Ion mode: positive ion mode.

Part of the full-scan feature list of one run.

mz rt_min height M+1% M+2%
145.014 1.38 6.5e0 - -
462.969 1.40 9.1e0 - -
307.026 1.40 1.9e1 - -
189.042 1.41 2.0e1 - -
102.097 1.41 9.1e0 - -
175.027 1.42 1.6e1 - -
283.961 1.42 1.5e1 - -
143.958 1.42 1.0e1 - -
286.962 1.42 9.1e0 - -
134.042 1.42 7.1e0 - -
130.051 1.43 1.4e1 - -
104.055 1.44 2.9e1 - -
308.092 1.45 2.5e1 - -
152.060 1.45 1.2e1 - -
115.036 1.46 1.1e1 - -
464.985 1.47 2.9e1 - -
189.036 1.47 1.4e1 - -
118.086 1.47 7.7e0 - -
461.971 1.48 5.4e1 - -
452.982 1.48 3.9e1 - -
123.006 1.48 2.6e1 - -
447.975 1.48 1.3e1 - -
399.969 1.48 1.2e1 - -
435.977 1.49 1.5e1 - -
439.990 1.50 5.4e1 - -
406.148 1.50 3.9e1 - -
293.578 1.50 1.5e1 - -
116.071 1.50 1.1e1 - -
385.076 1.50 9.1e0 - -
175.023 1.51 4.7e1 - -
147.034 1.51 4.5e1 - -
215.018 1.51 3.8e1 - -
187.106 1.51 2.8e1 - -
291.960 1.51 2.4e1 - -
289.981 1.51 1.6e1 - -
229.158 1.52 5.1e1 - -
175.119 1.52 1.9e1 - -
115.043 1.52 9.1e0 - -
201.959 1.53 2.8e1 - -
102.095 1.53 1.7e1 - -
349.061 1.53 9.4e0 - -
104.113 1.56 7.1e0 - -
128.955 1.58 3.1e1 - -
256.131 1.58 2.5e1 - -
153.048 1.58 1.4e1 - -
158.963 1.59 4.5e1 - -
130.968 1.59 3.9e1 - -
130.053 1.59 3.4e1 - -
114.972 1.59 1.3e1 - -
142.965 1.59 9.1e0 - -
130.048 1.60 3.4e1 - -
117.936 1.61 1.2e1 - -
145.926 1.61 7.1e0 - -
215.016 1.61 6.2e0 - -
152.067 1.62 8.1e0 - -
102.011 1.62 1.1e1 - -
113.964 1.63 3.5e1 - -
193.933 1.63 7.1e0 - -
215.954 1.63 7.1e0 - -
187.105 1.64 7.1e0 - -
228.965 1.65 4.2e1 - -
189.034 1.65 9.4e0 - -
246.150 1.66 9.1e0 - -
104.101 1.66 6.1e0 - -
124.045 1.67 1.7e1 - -
322.588 1.69 2.0e1 - -
147.045 1.69 1.1e1 - -
297.087 1.70 1.3e1 - -
145.956 1.70 1.0e1 - -
166.062 1.71 2.5e1 - -
143.964 1.71 1.7e1 - -
385.088 1.72 1.0e1 - -
121.062 1.73 1.3e1 - -
158.003 1.73 1.2e1 - -
158.965 1.73 4.6e1 - -
128.951 1.73 3.2e1 - -
127.041 1.75 1.0e1 - -
130.050 1.76 3.0e1 - -
159.958 1.76 8.1e0 - -
644.177 1.78 1.2e1 - -
111.031 1.78 6.1e0 - -
143.958 1.78 1.5e1 - -
104.110 1.79 8.4e0 - -
189.038 1.80 7.1e0 - -
323.083 1.82 4.1e1 - -
538.133 1.82 2.4e1 - -
696.094 1.82 1.4e1 - -
257.567 1.82 6.1e0 - -
185.012 1.83 8.1e0 - -
130.968 1.85 3.2e1 - -
345.004 1.85 1.4e1 - -
102.089 1.85 9.1e0 - -
142.964 1.85 7.1e0 - -
269.563 1.88 1.1e1 - -
130.050 1.89 5.8e1 - -
119.051 1.89 4.7e1 - -
229.154 1.89 3.8e1 - -
409.083 1.89 3.3e1 - -
275.560 1.89 2.6e1 - -
539.119 1.89 1.4e1 - -
231.037 1.89 1.0e1 - -
166.062 1.89 5.0e1 - -
381.088 1.89 1.8e1 - -
188.997 1.89 1.2e1 - -
213.979 1.90 2.9e1 - -
241.158 1.91 3.5e1 14 -
199.943 1.91 1.3e1 - -
218.953 1.91 9.1e0 - -
332.145 1.92 6.1e0 - -
233.149 1.93 2.6e1 - -
102.092 1.94 9.8e0 - -
188.058 1.94 7.4e0 - -
113.021 1.94 6.1e0 - -
114.973 1.96 1.4e1 - -
133.107 1.97 4.5e1 - -
145.927 1.98 1.0e1 - -
102.013 1.99 7.7e0 - -
411.000 2.00 9.1e0 - -
219.132 2.00 2.5e1 - -
117.936 2.00 1.2e1 - -
322.082 2.00 1.2e1 - -
130.006 2.01 1.2e1 - -
141.961 2.03 5.7e1 - -
233.152 2.03 3.6e1 - -
186.960 2.04 1.4e1 - -
111.981 2.04 8.1e0 - -
116.074 2.05 1.3e1 - -
285.106 2.05 1.1e1 - -
112.961 2.05 9.9e0 - -
130.970 2.09 4.2e1 - -
241.881 2.10 8.1e0 - -
117.939 2.11 9.0e0 - -
201.123 2.13 7.8e0 - -
112.963 2.15 1.0e1 - -
115.966 2.16 1.2e1 - -
130.967 2.17 3.9e1 - -
145.934 2.17 2.0e1 - -
123.042 2.17 1.4e1 - -
112.022 2.19 6.1e0 - -
159.963 2.20 8.1e0 - -
186.954 2.22 2.2e1 - -
110.021 2.22 7.1e0 - -
112.960 2.22 1.2e1 - -
202.947 2.22 8.1e0 - -
130.970 2.24 4.2e1 - -
158.004 2.25 2.6e1 - -
130.011 2.26 9.1e0 - -
203.139 2.27 5.1e1 - -
179.074 2.28 6.1e0 - -
156.964 2.28 6.1e0 - -
143.963 2.29 1.3e1 - -
239.104 2.29 1.3e1 - -
140.038 2.31 1.2e1 - -
130.054 2.31 6.1e0 - -
142.956 2.31 6.1e0 - -
141.960 2.34 5.4e1 - -
112.963 2.34 1.1e1 - -
115.966 2.36 1.3e1 - -
114.972 2.37 1.3e1 - -
112.015 2.38 8.1e0 - -
142.964 2.38 7.5e0 - -
217.150 2.39 2.6e1 - -
158.003 2.42 3.1e1 - -
143.959 2.42 1.0e1 - -
111.987 2.42 9.1e0 - -
182.961 2.43 1.0e1 - -
110.017 2.44 6.1e0 - -
195.917 2.47 9.1e0 - -
113.966 2.48 5.6e1 - -
145.933 2.48 1.4e1 - -
102.015 2.48 1.2e1 - -
368.163 2.48 9.1e0 - -
111.021 2.49 1.8e1 - -
139.026 2.49 8.1e0 - -
116.071 2.50 1.3e1 - -
128.953 2.51 4.4e1 - -
169.975 2.51 9.1e0 - -
145.928 2.52 1.5e1 - -
158.001 2.54 2.5e1 - -
376.167 2.54 1.2e1 - -
258.892 2.54 6.1e0 - -
115.968 2.55 9.1e0 - -
168.090 2.56 1.3e1 - -
111.018 2.58 2.0e1 - -
452.162 2.58 1.5e1 - -
112.961 2.60 1.1e1 - -
137.062 2.60 2.3e1 - -
348.175 2.61 9.1e0 - -
100.511 2.61 7.1e0 - -
303.885 2.62 7.1e0 - -
117.933 2.64 1.2e1 - -
145.933 2.64 1.2e1 - -
158.005 2.65 2.9e1 - -
169.050 2.65 2.1e1 - -
186.957 2.66 2.5e1 - -
156.978 2.66 9.1e0 - -
157.133 2.66 1.1e1 - -
100.504 2.66 9.1e0 - -
110.018 2.66 8.1e0 - -
102.014 2.67 1.2e1 - -
116.976 2.68 7.1e0 - -
130.967 2.69 5.0e1 - -
215.145 2.69 7.1e0 - -
156.969 2.70 1.1e1 - -
111.981 2.70 9.1e0 - -
158.007 2.71 2.8e1 - -
111.022 2.71 2.0e1 - -
186.962 2.77 3.0e1 - -
130.006 2.77 1.4e1 - -
115.965 2.77 1.1e1 - -
251.068 2.77 7.1e0 - -
171.034 2.78 1.5e1 - -
169.982 2.78 1.2e1 - -
308.091 2.79 4.3e1 - -
309.100 2.80 1.0e1 - -
100.511 2.80 9.1e0 - -
260.160 2.81 1.8e1 - -
322.214 2.81 1.4e1 - -
102.013 2.81 1.2e1 - -
158.002 2.83 2.9e1 - -
117.938 2.83 9.1e0 - -
159.971 2.85 1.4e1 - -
113.963 2.86 5.6e1 - -
233.147 2.86 5.4e1 - -
203.139 2.86 5.4e1 - -
141.962 2.87 4.8e1 - -
102.089 2.88 9.1e0 - -
114.972 2.88 1.5e1 - -
143.121 2.88 7.1e0 - -
115.970 2.90 1.3e1 - -
112.965 2.90 9.5e0 - -
139.025 2.90 8.1e0 - -
111.022 2.91 2.2e1 - -
145.930 2.91 1.2e1 - -
138.977 2.92 6.1e0 - -
184.987 2.92 6.1e0 - -
116.073 2.93 7.1e0 - -
202.953 2.94 6.1e0 - -
114.967 2.95 1.2e1 - -
111.019 2.96 2.2e1 - -
186.961 2.96 2.1e1 - -
110.019 2.98 1.2e1 - -
145.932 2.99 1.3e1 - -
112.960 2.99 1.0e1 - -
128.951 2.99 4.6e1 - -
156.972 2.99 7.1e0 - -
102.095 3.00 1.0e1 - -
195.917 3.05 8.1e0 - -
112.017 3.05 8.1e0 - -
502.134 3.06 2.2e1 - -
112.961 3.07 1.0e1 - -
100.509 3.07 7.0e0 - -
206.047 3.08 1.5e1 - -
115.966 3.09 1.0e1 - -
331.186 3.09 6.1e0 - -
130.967 3.10 4.4e1 - -
102.089 3.12 1.0e1 - -
230.163 3.13 1.0e1 - -
318.169 3.13 1.0e1 - -
186.959 3.15 2.5e1 - -
159.969 3.15 1.1e1 - -
110.019 3.18 1.0e1 - -
137.968 3.18 9.1e0 - -
288.205 3.18 8.1e0 - -
172.003 3.18 7.1e0 - -
141.960 3.19 4.5e1 - -
102.013 3.19 1.3e1 - -
112.017 3.20 1.2e1 - -
237.093 3.20 1.1e1 - -
115.964 3.21 1.2e1 - -
182.993 3.21 6.1e0 - -
111.021 3.22 2.9e1 - -
307.169 3.23 4.1e1 - -
192.067 3.23 2.5e1 - -
139.033 3.23 6.1e0 - -
102.094 3.24 8.0e0 - -
483.052 3.25 2.5e1 - -
302.120 3.25 1.1e1 - -
186.954 3.26 2.7e1 - -
562.238 3.28 3.4e1 - -
114.969 3.30 1.3e1 - -
112.012 3.31 1.1e1 - -
281.122 3.31 9.1e0 - -
100.507 3.32 1.0e1 - -
295.130 3.32 6.3e0 - -
265.153 3.35 1.9e1 - -
169.982 3.36 1.3e1 - -
227.168 3.36 7.1e0 - -
186.958 3.37 2.9e1 - -
115.971 3.37 1.3e1 - -
599.157 3.38 3.6e1 - -
117.957 3.38 6.4e0 - -
102.012 3.39 1.9e1 - -
114.972 3.39 1.3e1 - -
111.985 3.40 1.5e1 - -
158.002 3.42 2.6e1 - -
552.249 3.42 2.1e1 - -
115.965 3.42 1.4e1 - -
112.957 3.44 1.4e1 - -
100.507 3.44 9.1e0 - -
139.022 3.44 9.1e0 - -
788.241 3.47 1.5e1 - -
141.958 3.48 3.9e1 - -
112.013 3.48 8.2e0 - -
116.975 3.48 6.1e0 - -
130.968 3.49 5.3e1 - -
110.021 3.49 1.3e1 - -
112.967 3.49 1.2e1 - -
614.366 3.50 7.0e0 - -
611.160 3.52 3.4e1 - -
130.160 3.52 8.1e0 - -
169.977 3.53 1.2e1 - -
112.952 3.53 8.1e0 - -
186.960 3.56 2.9e1 - -
110.015 3.56 7.3e0 - -
279.141 3.57 2.6e1 - -
457.112 3.57 2.3e1 - -
143.955 3.58 8.1e0 - -
144.086 3.59 7.1e0 - -
128.954 3.59 4.7e1 - -
113.021 3.59 6.1e0 - -
613.127 3.61 2.5e1 - -
158.000 3.61 2.5e1 - -
597.141 3.61 1.4e1 - -
563.136 3.62 3.5e1 - -
608.091 3.62 1.1e1 - -
102.093 3.62 9.1e0 - -
141.962 3.64 4.8e1 - -
130.158 3.64 2.0e1 - -
130.010 3.64 1.5e1 - -
177.054 3.66 4.1e1 - -
111.019 3.66 3.1e1 - -
114.971 3.67 1.3e1 - -
171.993 3.67 1.1e1 - -
143.959 3.67 8.1e0 - -
295.161 3.68 1.8e1 - -
347.081 3.68 7.1e0 - -
436.191 3.70 8.1e0 - -
112.014 3.72 1.2e1 - -
437.204 3.73 3.5e1 - -
186.957 3.73 3.0e1 - -
128.952 3.75 3.7e1 - -
459.264 3.75 6.1e0 - -
171.987 3.75 6.5e0 - -
409.187 3.77 3.4e1 - -
156.969 3.78 1.0e1 - -
596.154 3.79 2.2e1 - -
603.140 3.81 5.4e1 - -
680.063 3.81 5.0e1 - -
609.105 3.81 3.6e1 - -
1794.328 3.81 2.4e1 - -
461.111 3.81 2.2e1 - -
604.159 3.81 1.8e1 - -
599.118 3.81 8.1e0 - -
1216.214 3.81 4.8e1 - -
635.073 3.81 4.6e1 - -
338.554 3.81 2.7e1 - -
318.035 3.81 2.7e1 - -
619.099 3.81 2.2e1 - -
1773.376 3.81 9.2e0 - -
358.557 3.81 8.3e0 - -
186.958 3.85 2.5e1 - -
169.979 3.85 1.6e1 - -
112.019 3.86 1.3e1 - -
158.005 3.86 3.0e1 - -
563.144 3.87 3.0e1 - -
338.539 3.87 1.7e1 - -
102.015 3.87 1.4e1 - -
115.974 3.87 1.2e1 - -
288.191 3.87 8.5e0 - -
614.136 3.88 1.3e1 - -
102.092 3.91 1.2e1 - -
619.101 3.92 8.1e0 - -
635.121 3.93 3.7e1 - -
545.035 3.93 3.4e1 - -
659.134 3.93 1.5e1 - -
627.148 3.94 4.5e1 - -
970.143 3.94 1.2e1 - -
637.608 3.94 9.1e0 - -
666.068 3.95 4.7e1 - -
667.085 3.95 4.3e1 - -
447.093 3.96 3.9e1 - -
158.005 3.97 2.0e1 - -
100.510 3.97 1.1e1 - -
100.508 3.99 9.0e0 - -
130.967 4.00 5.4e1 - -
159.965 4.00 1.1e1 - -
182.986 4.00 9.1e0 - -
595.157 4.01 2.8e1 - -
117.935 4.01 8.1e0 - -
442.128 4.03 3.1e1 - -
191.144 4.03 1.9e1 - -
102.009 4.03 1.3e1 - -
355.079 4.03 1.2e1 - -
337.056 4.03 5.4e1 - -
111.984 4.04 1.9e1 - -
112.018 4.04 1.2e1 - -
186.956 4.05 3.1e1 - -
620.072 4.06 2.6e1 - -
102.014 4.06 1.3e1 - -
